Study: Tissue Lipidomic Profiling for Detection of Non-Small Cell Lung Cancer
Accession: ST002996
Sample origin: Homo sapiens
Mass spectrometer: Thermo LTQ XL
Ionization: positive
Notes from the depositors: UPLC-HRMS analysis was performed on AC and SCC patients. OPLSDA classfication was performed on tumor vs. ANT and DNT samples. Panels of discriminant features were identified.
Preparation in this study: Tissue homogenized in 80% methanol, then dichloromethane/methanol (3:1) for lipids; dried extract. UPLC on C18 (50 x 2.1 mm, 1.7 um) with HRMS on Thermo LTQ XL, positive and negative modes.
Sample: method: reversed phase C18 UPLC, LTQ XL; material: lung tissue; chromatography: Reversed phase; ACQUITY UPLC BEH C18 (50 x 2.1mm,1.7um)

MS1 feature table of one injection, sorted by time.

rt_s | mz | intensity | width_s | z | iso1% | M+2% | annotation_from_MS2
47 | 532.3839 | 3.6e6 | 7 | 1 | 31 | - |
47 | 316.3207 | 3.6e6 | 10 | 1 | 22 | - |
47 | 259.1902 | 3.4e6 | 7 | 1 | 13 | - |
47 | 209.0807 | 3.1e6 | 8 | - | - | - |
47 | 191.0701 | 3.0e6 | 8 | - | - | - |
49 | 398.3261 | 2.8e7 | 12 | 1 | 24 | 3 | CAR 16:1, C23H43NO4 [M+H]+
49 | 416.3367 | 1.2e7 | 7 | 1 | 25 | - |
49 | 448.3417 | 9.1e6 | 8 | 1 | 32 | - |
49 | 444.3317 | 8.3e6 | 7 | 1 | 26 | - |
49 | 468.3083 | 3.4e6 | 8 | 1 | 23 | - |
50 | 424.3417 | 4.6e7 | 8 | 1 | 28 | 4 | C25H46NO4+
50 | 442.3523 | 1.3e7 | 8 | 1 | 25 | 4 |
50 | 544.3393 | 1.1e7 | 8 | 1 | 32 | - |
50 | 284.2944 | 7.5e6 | 8 | 1 | 20 | - |
50 | 400.3054 | 7.3e6 | 8 | 1 | 25 | - |
50 | 356.2791 | 4.8e6 | 7 | 1 | 21 | - |
50 | 386.3261 | 3.1e6 | 8 | 1 | 21 | - |
52 | 298.2739 | 1.5e7 | 17 | 1 | 20 | 5 |
52 | 343.3315 | 1.3e7 | 17 | 1 | 22 | 2 |
52 | 502.2924 | 9.6e6 | 8 | 1 | 29 | - |
52 | 308.2943 | 7.0e6 | 10 | 1 | 22 | - |
52 | 494.3238 | 5.4e6 | 8 | 1 | 25 | - |
52 | 291.2527 | 4.2e6 | 8 | 1 | 15 | - |
54 | 520.3393 | 2.3e7 | 10 | 1 | 30 | 5 | LPC 18:2, C26H50NO7P [M+H]+
54 | 597.5558 | 6.4e6 | 7 | 1 | 42 | - |
54 | 418.3887 | 4.7e6 | 8 | 1 | 27 | - |
54 | 450.3576 | 4.3e6 | 10 | 1 | 31 | - |
55 | 300.2894 | 1.0e8 | 8 | 1 | 21 | 2 |
55 | 330.3362 | 8.8e7 | 8 | 1 | 21 | 2 | C20H44NO2+
55 | 282.2788 | 5.8e7 | 8 | 1 | 19 | 2 |
55 | 374.3624 | 2.6e7 | 8 | 1 | 24 | 3 |
55 | 298.3466 | 1.2e7 | 8 | 1 | 20 | - |
55 | 284.3308 | 8.3e6 | 7 | 1 | 22 | - |
57 | 400.3768 | 1.1e7 | 8 | 1 | 24 | 4 |
57 | 252.2319 | 3.3e6 | 8 | 1 | 20 | - |
59 | 400.3417 | 1.7e8 | 8 | 1 | 26 | 4 | C23H46NO4+
59 | 356.3518 | 2.8e7 | 8 | 1 | 24 | 3 | C22H46NO2+
59 | 339.2890 | 3.0e6 | 10 | 1 | 19 | - |
60 | 102.1281 | 1.6e8 | 20 | - | - | - |
60 | 550.4459 | 9.1e6 | 7 | 1 | 32 | 7 |
62 | 426.3572 | 9.4e7 | 8 | 1 | 28 | 4 | C25H48NO4+
62 | 530.3469 | 9.5e6 | 7 | 1 | 33 | 8 |
62 | 502.3154 | 6.4e6 | 7 | 1 | 30 | 6 |
62 | 463.1300 | 5.9e6 | 8 | 1 | 36 | 25 |
62 | 485.2890 | 5.6e6 | 8 | 1 | 30 | - |
62 | 508.1877 | 5.2e6 | 8 | 1 | 36 | 20 |
62 | 480.1567 | 3.0e6 | 8 | 1 | 36 | 24 |
64 | 278.2476 | 2.3e7 | 10 | 1 | 21 | - |
64 | 336.3256 | 9.7e6 | 10 | 1 | 22 | - |
64 | 444.3680 | 8.3e6 | 8 | 1 | 25 | 4 |
64 | 228.2320 | 4.1e6 | 8 | 1 | 12 | - |
65 | 496.3392 | 3.1e8 | 7 | 1 | 28 | 5 | LPC 16:0, C24H50NO7P [M+H]+
65 | 452.3730 | 1.3e7 | 8 | 1 | 28 | 4 | C27H50NO4+
65 | 518.3211 | 1.2e7 | 7 | 1 | 28 | - |
65 | 534.2949 | 7.2e6 | 7 | 1 | 25 | 6 |
67 | 522.3548 | 3.6e7 | 10 | 1 | 28 | 5 | LPC 18:1, C26H52NO7P [M+H]+
67 | 352.3205 | 8.9e6 | 10 | 1 | 24 | 3 |
69 | 454.2924 | 2.1e7 | 8 | 1 | 23 | 4 | LPE 16:0, C21H44NO7P [M+H]+
69 | 254.2476 | 2.0e7 | 10 | 1 | 16 | 1 |
69 | 414.3574 | 4.4e6 | 10 | 1 | 27 | - |
70 | 102.1281 | 1.5e8 | 18 | - | - | - |
72 | 480.3083 | 1.4e7 | 10 | 1 | 24 | 4 |
72 | 534.4512 | 5.6e6 | 7 | 1 | 35 | 7 |
72 | 533.5036 | 4.7e6 | 10 | 1 | 36 | 6 |
74 | 480.3444 | 1.1e7 | 8 | 1 | 25 | - |
75 | 302.2450 | 1.6e7 | 12 | 1 | 19 | 2 |
75 | 402.3937 | 9.9e6 | 8 | 1 | 25 | 4 |
75 | 325.3209 | 7.8e6 | 17 | 1 | 23 | 2 |
75 | 312.3621 | 3.9e6 | 8 | 1 | 24 | - |
77 | 280.2632 | 4.4e8 | 13 | 1 | 20 | 2 | C18H34NO+
77 | 559.5189 | 7.2e7 | 10 | 1 | 40 | 8 | C36H67N2O2+
77 | 263.2367 | 4.7e7 | 12 | 1 | 20 | 2 | C18H31O+
77 | 358.3674 | 4.6e7 | 8 | 1 | 24 | 3 | C22H48NO2+
77 | 326.3776 | 2.4e7 | 8 | 1 | 22 | 2 |
77 | 482.3602 | 1.3e7 | 10 | 1 | 27 | 5 |
77 | 245.2262 | 8.4e6 | 13 | 1 | 20 | 1 |
77 | 510.3550 | 4.6e6 | 10 | 1 | 29 | 4 |
79 | 438.2974 | 2.9e7 | 10 | 1 | 24 | 2 | LPE O-16:1, C21H44NO6P [M+H]+
79 | 583.3233 | 7.7e6 | 12 | 1 | 32 | 7 |
79 | 601.3338 | 6.3e6 | 12 | 1 | 32 | 6 |
79 | 508.3757 | 6.0e6 | 8 | 1 | 24 | 4 |
80 | 526.3135 | 8.2e6 | 12 | 1 | 25 | 4 |
80 | 408.2926 | 6.2e6 | 8 | 1 | 28 | - |
82 | 464.3132 | 7.3e6 | 10 | 1 | 25 | - |
84 | 102.1281 | 1.5e8 | 7 | - | - | - |
84 | 428.3731 | 6.7e7 | 10 | 1 | 28 | 4 |
85 | 454.3887 | 1.3e7 | 10 | 1 | 27 | 4 | CAR 20:1, C27H51NO4 [M+H]+
85 | 354.3362 | 4.9e6 | 12 | 1 | 24 | - |
89 | 554.1753 | 1.6e7 | 8 | 1 | 47 | 29 |
89 | 535.5192 | 1.0e7 | 7 | 1 | 36 | - |
89 | 371.1008 | 8.3e6 | 8 | 1 | 29 | 16 |
90 | 256.2632 | 2.3e8 | 8 | 1 | 18 | 1 |
90 | 511.5194 | 3.6e7 | 7 | 1 | 35 | 6 | C32H67N2O2+
90 | 480.4044 | 3.1e6 | 8 | 1 | 31 | - |
92 | 537.5346 | 1.1e8 | 8 | 1 | 37 | 7 | C34H69N2O2+
94 | 524.3704 | 1.7e8 | 10 | 1 | 30 | 5 | LPC 18:0, C26H54NO7P [M+H]+
94 | 561.5348 | 8.7e6 | 10 | 1 | 42 | - |
94 | 1047.7328 | 3.2e6 | 7 | 1 | 57 | - |
95 | 304.2605 | 5.3e7 | 16 | 1 | 20 | 2 |
97 | 282.2788 | 1.7e9 | 13 | 1 | 20 | 2 |
97 | 563.5499 | 6.1e8 | 13 | 1 | 40 | 8 | C36H71N2O2+
97 | 265.2522 | 3.3e7 | 13 | 1 | 19 | 2 | C18H34O2 [M+H-H2O]+
97 | 247.2417 | 8.9e6 | 13 | 1 | 21 | - |
98 | 482.3236 | 1.0e8 | 8 | 1 | 26 | 4 |
98 | 282.2627 | 1.2e7 | 13 | 1 | 19 | - |
98 | 282.2999 | 3.7e6 | 16 | - | - | - |
98 | 563.5035 | 3.2e6 | 13 | 1 | 42 | - |
100 | 382.2031 | 5.2e6 | 16 | 1 | 20 | - |
100 | 963.6391 | 4.0e6 | 8 | 1 | 55 | 16 |
107 | 102.1280 | 1.4e8 | 20 | - | - | - |
107 | 508.3759 | 3.0e6 | 10 | 1 | 29 | - |
110 | 308.2942 | 5.2e6 | 17 | 1 | 20 | 2 |
112 | 510.3917 | 4.7e6 | 12 | 1 | 30 | 6 |
115 | 102.1281 | 1.5e8 | 7 | - | - | - |
115 | 466.3291 | 2.9e7 | 10 | 1 | 26 | 3 | C23H48NO6P [M+H]+
118 | 334.3101 | 1.2e7 | 17 | 1 | 24 | 2 | C22H40NO+
120 | 102.1281 | 1.6e8 | 22 | - | - | - |
122 | 456.4045 | 5.2e6 | 12 | 1 | 29 | 4 | CAR 20:0, C27H53NO4 [M+H]+
123 | 102.1281 | 1.6e8 | 9 | - | - | - |
130 | 558.4363 | 1.5e7 | 12 | 1 | 42 | 10 | C31H60NO7+
132 | 628.1937 | 2.0e7 | 10 | 1 | 54 | 37 |
132 | 565.5661 | 1.1e7 | 8 | 1 | 39 | - |
135 | 567.5814 | 6.2e7 | 10 | 1 | 39 | 8 |
135 | 306.2765 | 5.4e6 | 10 | 1 | 20 | - |
137 | 284.2943 | 2.3e8 | 12 | 1 | 20 | 2 |
137 | 593.5969 | 8.5e7 | 10 | 1 | 42 | 9 | C38H77N2O2+
137 | 591.5816 | 3.7e6 | 13 | 1 | 45 | - |
139 | 332.2918 | 2.6e7 | 12 | 1 | 23 | 2 |
140 | 310.3100 | 3.0e8 | 13 | 1 | 22 | 2 |
140 | 619.6125 | 7.3e7 | 12 | 1 | 45 | 11 | C40H79N2O2+
140 | 293.2834 | 4.6e6 | 13 | 1 | 22 | - |
149 | 391.2838 | 1.4e7 | 15 | 1 | 27 | 3 |
149 | 358.3076 | 6.1e6 | 12 | 1 | 23 | - |
149 | 456.4408 | 3.9e6 | 12 | 1 | 29 | 5 |
150 | 102.1281 | 1.6e8 | 7 | - | - | - |
150 | 336.3257 | 4.5e7 | 13 | 1 | 25 | 3 | C22H41NO [M+H]+
150 | 645.6283 | 7.6e6 | 12 | 1 | 45 | 10 |
154 | 381.2972 | 4.8e6 | 13 | 1 | 25 | 2 |
164 | 102.1281 | 1.6e8 | 20 | - | - | - |
174 | 102.1281 | 1.6e8 | 27 | - | - | - |
200 | 702.2121 | 1.5e7 | 13 | 1 | 64 | 48 |
204 | 338.3246 | 3.0e6 | 17 | 1 | 25 | - |
206 | 649.6594 | 1.8e7 | 13 | 1 | 48 | 12 |
206 | 312.3256 | 1.7e7 | 13 | 1 | 22 | 2 |
208 | 338.3412 | 7.3e8 | 13 | 1 | 25 | 3 | C22H44NO+
208 | 675.6747 | 3.0e8 | 13 | 1 | 49 | 12 | C44H87N2O2+
208 | 360.3229 | 8.7e7 | 13 | 1 | 23 | 3 |
208 | 321.3148 | 9.2e6 | 13 | 1 | 24 | 3 | C22H41O+
208 | 697.6563 | 7.6e6 | 13 | 1 | 48 | 11 |
208 | 376.2970 | 3.3e6 | 18 | 1 | 26 | 9 |
213 | 102.1280 | 1.7e8 | 18 | - | - | - |
214 | 383.3990 | 5.0e6 | 32 | 1 | 28 | 4 |
214 | 484.4721 | 4.8e6 | 18 | 1 | 31 | 7 | C30H62NO3+
220 | 130.1590 | 4.5e6 | 17 | - | - | - |
233 | 102.1282 | 1.8e8 | 14 | 1 | 8 | - | C6H16N+
235 | 488.3944 | 5.4e6 | 12 | 1 | 29 | 5 |
235 | 516.4258 | 4.0e6 | 12 | 1 | 32 | 6 |
245 | 612.1628 | 4.7e6 | 12 | 1 | 56 | 40 |
254 | 512.4672 | 3.1e6 | 14 | 1 | 32 | 5 | CAR 24:0, C31H61NO4 [M+H]+
257 | 130.1591 | 4.9e6 | 41 | - | - | - | C8H20N+
260 | 670.4669 | 3.6e6 | 12 | 1 | 45 | 10 |
264 | 469.3650 | 6.6e6 | 14 | 1 | 34 | 5 |
266 | 429.3726 | 2.1e7 | 12 | 1 | 33 | 5 | C29H49O2+
266 | 776.2313 | 1.2e7 | 12 | 1 | 72 | 56 |
267 | 102.1281 | 2.0e8 | 49 | - | - | - | C6H16N+
269 | 556.5295 | 3.0e6 | 14 | 1 | 36 | 7 |
277 | 366.3728 | 1.4e7 | 14 | 1 | 26 | 3 |
277 | 340.3571 | 7.7e6 | 14 | 1 | 24 | 3 | C22H46NO+
282 | 512.5035 | 5.9e7 | 14 | 1 | 36 | 7 | C32H66NO3+
282 | 103.1312 | 1.6e7 | 19 | 1 | 0 | - |
289 | 538.5190 | 4.0e6 | 20 | 1 | 39 | 8 | C34H68NO3+
301 | 516.4255 | 2.3e7 | 14 | 1 | 31 | 5 | C29H54O6 [M+NH4]+
301 | 544.4566 | 6.1e6 | 14 | 1 | 32 | 8 |
301 | 521.3808 | 4.3e6 | 14 | 1 | 29 | 6 |
305 | 854.5679 | 5.7e6 | 13 | 1 | 58 | 18 | PC 42:10, C50H80NO8P [M+H]+
306 | 675.5425 | 6.5e7 | 13 | 1 | 41 | 10 | SM 32:1;O2, C37H75N2O6P [M+H]+
306 | 697.5242 | 4.8e6 | 13 | 1 | 42 | 9 |
306 | 804.5526 | 4.7e6 | 32 | 1 | 54 | - | PC 38:7, C46H78NO8P [M+H]+
310 | 678.5056 | 2.8e7 | 12 | 1 | 39 | 9 | PC 28:0, C36H72NO8P [M+H]+
315 | 723.5396 | 5.3e6 | 15 | 1 | 40 | 10 |
316 | 594.4849 | 3.9e6 | 23 | 1 | 35 | - |
326 | 102.1281 | 2.1e8 | 43 | - | - | - |
326 | 701.5582 | 9.7e7 | 12 | 1 | 44 | 11 | SM 34:2;O2, C39H77N2O6P [M+H]+
326 | 704.5212 | 6.7e7 | 15 | 1 | 42 | 10 | PC 30:1, C38H74NO8P [M+H]+
326 | 830.5676 | 4.7e7 | 10 | 1 | 53 | - |
326 | 754.5365 | 2.9e7 | 22 | 1 | 46 | - |
326 | 728.5212 | 8.4e6 | 27 | 1 | 44 | - |
328 | 788.5441 | 8.0e6 | 10 | 1 | 42 | - |
328 | 814.5577 | 4.9e6 | 16 | 1 | 44 | - |
328 | 540.4980 | 3.3e6 | 15 | 1 | 36 | 9 |
328 | 840.5883 | 3.2e6 | 12 | 1 | 56 | 19 |
330 | 856.5831 | 7.2e6 | 20 | 1 | 54 | 18 |
330 | 764.5427 | 4.2e6 | 16 | 1 | 46 | - |
330 | 313.2731 | 4.2e6 | 15 | 1 | 22 | - |
330 | 774.5633 | 4.1e6 | 12 | 1 | 49 | 16 |
330 | 900.5582 | 4.0e6 | 21 | 1 | 48 | - |
330 | 361.2731 | 3.5e6 | 13 | 1 | 22 | - |
330 | 573.4868 | 3.2e6 | 12 | 1 | 40 | 8 |
330 | 771.5153 | 3.1e6 | 13 | 1 | 46 | - |
335 | 730.5366 | 1.9e8 | 21 | 1 | 44 | 11 | PC 32:2, C40H76NO8P [M+H]+
335 | 850.2494 | 7.0e6 | 15 | 1 | 78 | 65 |
336 | 337.2731 | 3.0e7 | 16 | 1 | 22 | 1 |
336 | 339.2887 | 2.9e7 | 16 | 1 | 23 | 3 | C21H39O3+
336 | 790.5572 | 2.5e7 | 18 | 1 | 44 | 19 |
336 | 773.5307 | 1.6e7 | 15 | 1 | 45 | 11 |
336 | 677.5579 | 1.3e7 | 16 | 1 | 43 | 10 |
338 | 369.3509 | 9.3e7 | 15 | 1 | 29 | 4 | C27H45+
338 | 795.5130 | 1.3e7 | 11 | 1 | 51 | - |
338 | 623.5022 | 5.4e6 | 18 | 1 | 43 | - |
338 | 808.5139 | 4.9e6 | 16 | 1 | 50 | 17 |
338 | 747.5152 | 4.7e6 | 20 | - | - | - |
338 | 755.5185 | 4.3e6 | 11 | - | - | - |
338 | 1153.7184 | 4.0e6 | 16 | 1 | 64 | 30 |
338 | 752.5194 | 3.6e6 | 15 | 1 | 43 | - |
339 | 788.5177 | 1.1e7 | 13 | 1 | 51 | - |
339 | 738.5059 | 5.8e6 | 16 | 1 | 50 | - |
339 | 828.5493 | 5.3e6 | 8 | 1 | 61 | - |
339 | 778.5341 | 5.0e6 | 10 | 1 | 39 | - |
339 | 812.5423 | 3.6e6 | 20 | 1 | 57 | - |
339 | 746.5098 | 3.3e6 | 15 | - | - | - |
339 | 802.5348 | 3.3e6 | 8 | 1 | 51 | - |
343 | 806.5670 | 3.2e8 | 16 | 1 | 52 | 14 | PC 38:6, C46H80NO8P [M+H]+
343 | 756.5521 | 2.4e8 | 21 | 1 | 46 | 12 | PC 34:3, C42H78NO8P [M+H]+
344 | 721.5832 | 4.4e6 | 20 | 1 | 47 | - |
346 | 689.5578 | 1.4e8 | 16 | 1 | 43 | 10 |
348 | 780.5519 | 1.6e8 | 18 | 1 | 51 | - | PC 36:5, C44H78NO8P [M+H]+
351 | 692.5210 | 2.1e7 | 18 | 1 | 41 | 11 | PC 29:0, C37H74NO8P [M+H]+
353 | 102.1280 | 2.2e8 | 16 | - | - | - |
354 | 876.5576 | 1.0e7 | 27 | 1 | 53 | - |
356 | 859.5309 | 4.1e6 | 25 | 1 | 57 | - |
359 | 782.5670 | 4.4e8 | 20 | 1 | 48 | 13 |
359 | 804.5495 | 5.6e6 | 18 | 1 | 44 | - |
361 | 116.1436 | 3.1e7 | 278 | - | - | - |
361 | 103.1312 | 1.8e7 | 66 | - | - | - |
361 | 902.5732 | 1.3e7 | 27 | 1 | 52 | 16 |
361 | 599.5023 | 1.1e7 | 37 | 1 | 41 | - |
361 | 625.5177 | 1.0e7 | 35 | 1 | 45 | 12 |
361 | 130.1590 | 5.4e6 | 134 | - | - | - | C8H20N+
361 | 885.5469 | 4.7e6 | 27 | 1 | 54 | 16 |
361 | 715.5732 | 3.3e6 | 18 | 1 | 48 | 12 |
363 | 718.5368 | 1.8e7 | 25 | 1 | 40 | 9 |
363 | 784.5138 | 5.4e6 | 23 | 1 | 48 | - |
364 | 768.5524 | 2.0e7 | 17 | 1 | 45 | - |
364 | 714.5054 | 3.9e6 | 33 | 1 | 42 | - |
366 | 764.5208 | 1.2e7 | 18 | 1 | 52 | 14 |
368 | 102.1280 | 2.1e8 | 37 | - | - | - |
368 | 810.5263 | 4.1e6 | 40 | 1 | 51 | - |
369 | 719.5684 | 2.3e7 | 17 | 1 | 44 | - | C39H79N2O7P [M+H]+
369 | 852.5576 | 5.6e6 | 27 | 1 | 50 | 20 |
369 | 794.5667 | 5.1e6 | 27 | 1 | 54 | - |
369 | 549.4869 | 3.3e6 | 27 | 1 | 38 | 11 |
369 | 835.5306 | 3.1e6 | 27 | 1 | 59 | - |
371 | 738.5017 | 5.0e6 | 18 | 1 | 47 | - |
373 | 540.5341 | 2.0e7 | 23 | 1 | 36 | 8 | C34H70NO3+
373 | 536.1647 | 8.4e6 | 17 | 1 | 48 | 33 |
373 | 788.5423 | 5.4e6 | 22 | 1 | 49 | - |
376 | 878.5732 | 8.1e6 | 25 | 1 | 50 | 16 |
378 | 760.5107 | 9.0e6 | 23 | 1 | 44 | 12 |
378 | 814.5574 | 4.4e6 | 22 | 1 | 47 | 13 |
379 | 744.5523 | 4.2e7 | 18 | 1 | 45 | 11 | C41H79NO8P+
379 | 575.5022 | 1.3e7 | 32 | 1 | 42 | 10 |
379 | 790.5743 | 7.9e6 | 13 | 1 | 52 | - |
379 | 772.5248 | 3.7e6 | 18 | - | - | - |
379 | 747.5149 | 3.3e6 | 23 | - | - | - |
383 | 832.5824 | 3.7e7 | 22 | 1 | 53 | - | PC 40:7, C48H82NO8P [M+H]+
383 | 116.1434 | 2.9e7 | 38 | - | - | - |
383 | 544.4561 | 1.5e7 | 15 | 1 | 34 | 6 |
383 | 740.5209 | 1.5e7 | 17 | 1 | 49 | 12 |
383 | 601.5179 | 9.8e6 | 32 | 1 | 44 | 12 |
383 | 858.5981 | 7.3e6 | 20 | - | - | - |
383 | 786.5254 | 5.4e6 | 38 | 1 | 47 | - |
383 | 828.5493 | 3.4e6 | 15 | 1 | 52 | - |
384 | 806.5670 | 2.9e8 | 17 | 1 | 50 | 26 | PC 38:6, C46H80NO8P [M+H]+
384 | 764.5544 | 1.2e7 | 13 | 1 | 51 | - |
386 | 770.5672 | 1.0e7 | 22 | 1 | 44 | 11 |
388 | 725.5542 | 6.0e6 | 20 | 1 | 48 | - |
393 | 859.6010 | 4.0e6 | 20 | - | - | - |
394 | 792.5891 | 1.1e7 | 22 | 1 | 49 | 9 |
394 | 703.5232 | 5.5e6 | 21 | - | - | - |
394 | 510.4874 | 3.9e6 | 20 | 1 | 35 | 8 |
396 | 790.5585 | 5.7e6 | 18 | 1 | 53 | - |
397 | 703.5087 | 8.1e6 | 25 | 1 | 48 | 11 |
399 | 703.5734 | 1.5e9 | 21 | 1 | 44 | 11 |
401 | 706.5356 | 5.2e8 | 21 | 1 | 42 | 11 | PC 30:0, C38H76NO8P [M+H]+
401 | 184.0731 | 1.5e7 | 59 | 1 | 6 | 1 |
401 | 703.6243 | 6.2e6 | 25 | 1 | 34 | - |
402 | 766.5722 | 6.4e6 | 30 | 1 | 50 | - |
402 | 124.9998 | 3.4e6 | 66 | - | - | - |
406 | 339.2885 | 1.3e7 | 21 | 1 | 24 | 3 |
407 | 862.6221 | 1.3e7 | 12 | 1 | 56 | 14 |
409 | 748.5256 | 1.7e7 | 18 | 1 | 58 | 15 |
409 | 536.5027 | 1.1e7 | 13 | 1 | 34 | 9 |
409 | 518.4921 | 5.0e6 | 13 | 1 | 42 | - |
409 | 732.6061 | 4.4e6 | 21 | 1 | 50 | - |
409 | 783.6299 | 3.9e6 | 18 | - | - | - |
411 | 732.5519 | 7.6e8 | 23 | 1 | 45 | 11 |
411 | 729.5887 | 3.7e7 | 18 | 1 | 43 | 12 | SM 36:2;O2, C41H81N2O6P [M+H]+
411 | 764.5199 | 3.2e7 | 18 | 1 | 47 | 14 | C43H75NO8P+
412 | 782.5065 | 5.7e6 | 18 | 1 | 40 | - |
414 | 782.5669 | 1.5e9 | 18 | 1 | 48 | - |
414 | 804.5490 | 3.3e6 | 18 | 1 | 45 | - |
416 | 102.1279 | 1.1e8 | 36 | - | - | - |
416 | 722.5104 | 1.6e7 | 18 | 1 | 44 | - |
416 | 782.6271 | 6.9e6 | 18 | - | - | - |
417 | 808.5819 | 3.3e8 | 21 | 1 | 51 | 15 |
417 | 790.5346 | 1.6e7 | 18 | 1 | 49 | 13 |
424 | 790.5712 | 1.8e7 | 18 | 1 | 47 | - |
430 | 758.6252 | 8.4e6 | 26 | 1 | 43 | - |
430 | 816.5864 | 3.0e6 | 20 | 1 | 44 | - |
432 | 758.5675 | 2.3e9 | 21 | 1 | 47 | 12 | PC 34:2, C42H80NO8P [M+H]+
434 | 836.5411 | 3.8e7 | 26 | 1 | 56 | - | C46H78NO10P [M+H]+
434 | 834.5983 | 3.2e7 | 26 | 1 | 51 | 16 | PC 40:6, C48H84NO8P [M+H]+
434 | 758.4959 | 1.6e7 | 21 | 1 | 45 | 12 |
434 | 758.5101 | 1.2e7 | 18 | 1 | 46 | 16 |
434 | 758.4752 | 5.7e6 | 21 | 1 | 44 | - |
434 | 780.5498 | 4.6e6 | 25 | 1 | 44 | - |
435 | 700.5715 | 7.8e6 | 21 | 1 | 43 | 11 |
440 | 784.5819 | 7.5e8 | 41 | 1 | 48 | 13 |
442 | 690.5054 | 5.5e6 | 25 | 1 | 37 | 12 |
442 | 784.5058 | 4.0e6 | 21 | 1 | 51 | - |
444 | 705.5884 | 1.6e8 | 17 | 1 | 41 | 10 | SM 34:0;O2, C39H81N2O6P [M+H]+
444 | 740.5214 | 8.1e7 | 20 | 1 | 45 | - | C41H74NO8P [M+H]+
447 | 102.1280 | 1.3e8 | 20 | - | - | - |
449 | 766.5371 | 6.2e7 | 21 | 1 | 48 | 13 | C43H77NO8P+
449 | 818.6030 | 1.8e7 | 18 | 1 | 51 | - |
449 | 690.5418 | 1.1e7 | 18 | 1 | 41 | - |
449 | 854.5736 | 6.1e6 | 28 | 1 | 56 | 15 |
454 | 792.5518 | 4.0e6 | 18 | 1 | 53 | 16 |
454 | 524.5027 | 3.7e6 | 15 | 1 | 38 | 10 |
455 | 904.5886 | 5.9e7 | 35 | 1 | 52 | 15 |
455 | 627.5333 | 5.0e7 | 38 | 1 | 47 | 11 |
455 | 887.5620 | 2.0e7 | 33 | 1 | 50 | 17 |
457 | 717.5889 | 4.2e7 | 21 | 1 | 44 | 11 |
458 | 720.5522 | 1.8e8 | 21 | 1 | 44 | 11 | PC 31:0, C39H78NO8P [M+H]+
460 | 766.5717 | 3.4e8 | 21 | 1 | 48 | - | PC O-36:5, C44H80NO7P [M+H]+
460 | 748.5263 | 1.2e8 | 23 | 1 | 51 | - |
460 | 716.5568 | 1.6e7 | 28 | - | - | - |
460 | 762.5264 | 1.5e7 | 38 | 1 | 41 | - |
463 | 551.5023 | 8.4e6 | 25 | 1 | 42 | 8 |
467 | 716.5214 | 7.5e7 | 21 | 1 | 43 | 10 |
467 | 792.5874 | 7.1e7 | 25 | 1 | 50 | - | PC O-38:6, C46H82NO7P [M+H]+
467 | 812.5412 | 5.0e7 | 33 | 1 | 50 | - |
467 | 774.5413 | 2.4e7 | 25 | 1 | 56 | - |
467 | 692.5575 | 1.4e7 | 21 | 1 | 45 | 9 |
467 | 740.5460 | 3.1e6 | 17 | 1 | 34 | - |
468 | 746.5682 | 8.7e7 | 25 | 1 | 45 | 11 |
468 | 838.5561 | 1.3e7 | 33 | 1 | 49 | - |
472 | 717.5604 | 6.5e6 | 28 | - | - | - |
473 | 796.5821 | 3.9e7 | 23 | 1 | 58 | - |
475 | 742.5373 | 9.6e7 | 21 | 1 | 46 | 11 | C41H77NO8P+
475 | 577.5178 | 3.2e7 | 30 | 1 | 40 | 9 |
475 | 880.5888 | 1.1e7 | 36 | 1 | 48 | 15 |
475 | 822.5961 | 5.1e6 | 20 | 1 | 60 | 17 |
475 | 863.5617 | 4.9e6 | 35 | 1 | 53 | 13 |
477 | 603.5335 | 2.3e7 | 36 | 1 | 45 | 10 |
478 | 610.1829 | 3.2e7 | 20 | 1 | 52 | 37 |
478 | 116.1434 | 2.3e7 | 86 | - | - | - |
480 | 768.5879 | 2.9e8 | 23 | 1 | 50 | - | PC O-36:4, C44H82NO7P [M+H]+
480 | 718.5723 | 2.1e7 | 31 | 1 | 46 | 9 |
482 | 102.1280 | 1.4e8 | 25 | - | - | - |
482 | 886.6297 | 4.1e6 | 23 | 1 | 54 | 18 |
483 | 742.5729 | 8.1e7 | 25 | 1 | 49 | - | PC O-34:3, C42H80NO7P [M+H]+
487 | 794.6032 | 2.7e8 | 23 | 1 | 51 | 13 | PC O-38:5, C46H84NO7P [M+H]+
488 | 788.5414 | 4.8e7 | 33 | 1 | 47 | 13 |
488 | 820.6191 | 1.5e7 | 25 | 1 | 54 | 10 |
491 | 572.4878 | 3.4e6 | 17 | 1 | 39 | 8 |
495 | 772.5827 | 8.3e7 | 26 | 1 | 46 | 13 | C43H83NO8P+
495 | 744.5879 | 7.0e7 | 23 | 1 | 47 | - |
495 | 798.5967 | 7.6e6 | 23 | 1 | 52 | 15 |
496 | 770.5987 | 3.9e7 | 48 | 1 | 45 | - |
496 | 764.5720 | 2.2e7 | 18 | - | - | - |
498 | 810.5981 | 1.3e8 | 28 | 1 | 51 | 14 | PC 38:4, C46H84NO8P [M+H]+
498 | 834.5983 | 9.3e7 | 21 | 1 | 55 | - | PC 40:6, C48H84NO8P [M+H]+
498 | 780.5873 | 5.6e6 | 28 | - | - | - |
501 | 724.5266 | 4.5e8 | 25 | 1 | 45 | 12 | C41H75NO7P+
505 | 663.4522 | 4.8e7 | 21 | 1 | 47 | 12 |
505 | 520.5077 | 2.6e7 | 25 | 1 | 39 | 8 |
505 | 765.5754 | 1.1e7 | 18 | - | - | - |
505 | 746.5955 | 6.7e6 | 21 | - | - | - |
506 | 750.5410 | 1.8e8 | 26 | 1 | 46 | 13 | C43H77NO7P+
506 | 538.5184 | 5.7e7 | 25 | 1 | 36 | 7 | Cer 34:1;O2, C34H67NO3 [M+H]+
506 | 680.4790 | 2.3e7 | 20 | 1 | 48 | 11 |
510 | 754.5333 | 4.3e6 | 25 | 1 | 51 | - |
511 | 734.5677 | 2.3e9 | 30 | 1 | 44 | 11 |
511 | 776.5572 | 1.1e7 | 35 | 1 | 58 | 18 |
511 | 629.5479 | 3.9e6 | 18 | 1 | 53 | 15 |
511 | 756.5521 | 3.9e6 | 28 | 1 | 40 | - |
513 | 734.6358 | 1.6e7 | 30 | - | - | - |
513 | 733.6115 | 9.5e6 | 31 | - | - | - |
513 | 738.5792 | 7.6e6 | 28 | 1 | 16 | - |
520 | 184.0731 | 1.5e7 | 46 | 1 | 6 | - |
520 | 735.6384 | 7.0e6 | 28 | 1 | 24 | - |
521 | 737.5762 | 4.7e7 | 30 | - | - | - |
521 | 734.4795 | 5.2e6 | 30 | - | - | - |
521 | 124.9997 | 4.0e6 | 49 | - | - | - |
523 | 814.5565 | 2.4e7 | 26 | 1 | 47 | 14 |
523 | 734.4993 | 1.5e7 | 30 | 1 | 44 | 10 |
523 | 734.4601 | 3.0e6 | 25 | - | - | - |
526 | 734.6226 | 1.1e7 | 28 | 1 | 47 | 11 |
528 | 731.6057 | 8.5e7 | 31 | 1 | 45 | - | SM 36:1;O2, C41H83N2O6P [M+H]+
